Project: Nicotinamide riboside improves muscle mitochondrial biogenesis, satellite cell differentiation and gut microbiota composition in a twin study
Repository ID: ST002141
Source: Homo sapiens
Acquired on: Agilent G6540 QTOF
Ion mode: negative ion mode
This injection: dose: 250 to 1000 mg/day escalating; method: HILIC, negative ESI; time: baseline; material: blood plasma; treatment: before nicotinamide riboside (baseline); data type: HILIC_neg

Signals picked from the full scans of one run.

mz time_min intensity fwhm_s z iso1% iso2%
300.995 1.04 1.6e3 10 - - -
230.989 1.04 1.6e3 8 - - -
614.999 1.04 1.5e3 10 - - -
364.997 1.04 1.5e3 4 - - -
531.001 1.04 1.5e3 6 - - -
306.998 1.04 1.5e3 8 - - -
500.999 1.04 1.5e3 5 - - -
118.993 1.04 1.5e3 4 - - -
505.003 1.04 1.5e3 29 - - -
180.990 1.04 1.4e3 7 - - -
428.995 1.04 1.4e3 9 - - -
633.002 1.04 1.4e3 17 - - -
354.997 1.04 1.4e3 5 - - -
286.995 1.04 1.4e3 6 - - -
597.003 1.04 1.4e3 5 - - -
334.996 1.04 1.3e3 9 - - -
558.994 1.04 1.3e3 23 - - -
612.998 1.04 1.3e3 24 - - -
256.987 1.04 1.3e3 8 - - -
605.001 1.04 1.3e3 12 - - -
695.005 1.04 1.3e3 7 - - -
254.992 1.04 1.3e3 5 - - -
590.996 1.04 1.3e3 33 - - -
550.999 1.04 1.3e3 24 - - -
444.992 1.04 1.3e3 18 - - -
396.994 1.04 1.3e3 21 - - -
192.991 1.04 1.3e3 5 - - -
481.002 1.04 1.3e3 5 - - -
561.004 1.04 1.3e3 8 - - -
658.999 1.04 1.3e3 15 - - -
458.993 1.04 1.3e3 15 - - -
448.307 1.05 3.2e3 4 - - -
244.990 1.05 2.1e3 7 - - -
294.986 1.05 1.8e3 24 - - -
302.993 1.05 1.6e3 7 - - -
450.993 1.05 1.6e3 20 - - -
384.993 1.05 1.5e3 9 - - -
284.998 1.05 1.5e3 4 - - -
394.991 1.05 1.5e3 22 - - -
587.002 1.05 1.5e3 10 - - -
382.997 1.05 1.5e3 23 - - -
264.995 1.05 1.5e3 6 - - -
388.994 1.05 1.5e3 16 - - -
338.996 1.05 1.4e3 12 - - -
638.998 1.05 1.4e3 30 - - -
456.996 1.05 1.4e3 25 - - -
274.995 1.05 1.4e3 5 - - -
464.999 1.05 1.3e3 28 - - -
580.999 1.05 1.3e3 20 - - -
224.997 1.05 1.3e3 4 - - -
452.996 1.05 1.3e3 15 - - -
537.000 1.05 1.3e3 32 - - -
609.003 1.05 1.3e3 16 - - -
502.995 1.06 1.4e3 10 - - -
645.003 1.06 1.4e3 39 - - -
468.994 1.06 1.3e3 33 - - -
454.999 1.06 1.3e3 6 - - -
415.002 1.09 1.4e3 9 - - -
115.040 1.10 5.2e3 3 - - -
568.362 1.15 3.5e3 3 1 32 -
566.345 1.16 4.1e3 4 1 25 -
318.986 1.18 1.3e3 5 - - -
564.331 1.20 5.3e3 4 1 32 -
244.986 1.20 1.5e3 7 - - -
428.997 1.21 1.4e3 7 - - -
540.331 1.22 1.3e4 4 1 30 5
530.301 1.22 1.4e3 3 - - -
608.318 1.23 3.1e3 4 1 26 -
612.331 1.24 2.4e3 3 - - -
588.331 1.25 6.1e3 3 1 29 -
636.350 1.26 2.3e3 3 1 31 -
590.346 1.26 2.3e3 3 - - -
568.362 1.27 1.7e4 4 1 28 6
1089.707 1.28 2.6e3 3 1 39 -
318.986 1.28 1.6e3 7 - - -
566.346 1.29 1.9e4 4 1 28 -
634.333 1.29 2.2e3 4 1 35 -
586.316 1.29 1.3e3 3 - - -
500.996 1.29 1.3e3 34 - - -
1087.692 1.30 1.8e3 3 1 73 -
244.989 1.30 1.4e3 11 - - -
1085.675 1.31 1.6e3 3 - - -
564.331 1.32 2.1e4 3 1 27 -
350.992 1.32 1.8e3 9 - - -
632.321 1.32 1.7e3 3 - - -
1083.663 1.32 1.6e3 2 - - -
587.002 1.32 1.3e3 21 - - -
1059.661 1.34 3.4e3 4 1 57 -
472.999 1.34 1.5e3 28 - - -
540.331 1.35 4.5e4 4 1 30 5
424.992 1.35 1.3e3 11 - - -
1035.661 1.36 6.2e3 4 1 62 19
480.308 1.36 1.9e3 4 - - -
1530.991 1.36 1.7e3 3 1 65 -
306.997 1.36 1.4e3 16 - - -
300.992 1.37 1.4e3 5 - - -
608.319 1.38 3.1e3 6 1 34 -
530.302 1.38 1.8e3 8 - - -
538.315 1.39 3.0e3 3 1 27 -
450.992 1.41 1.3e3 15 - - -
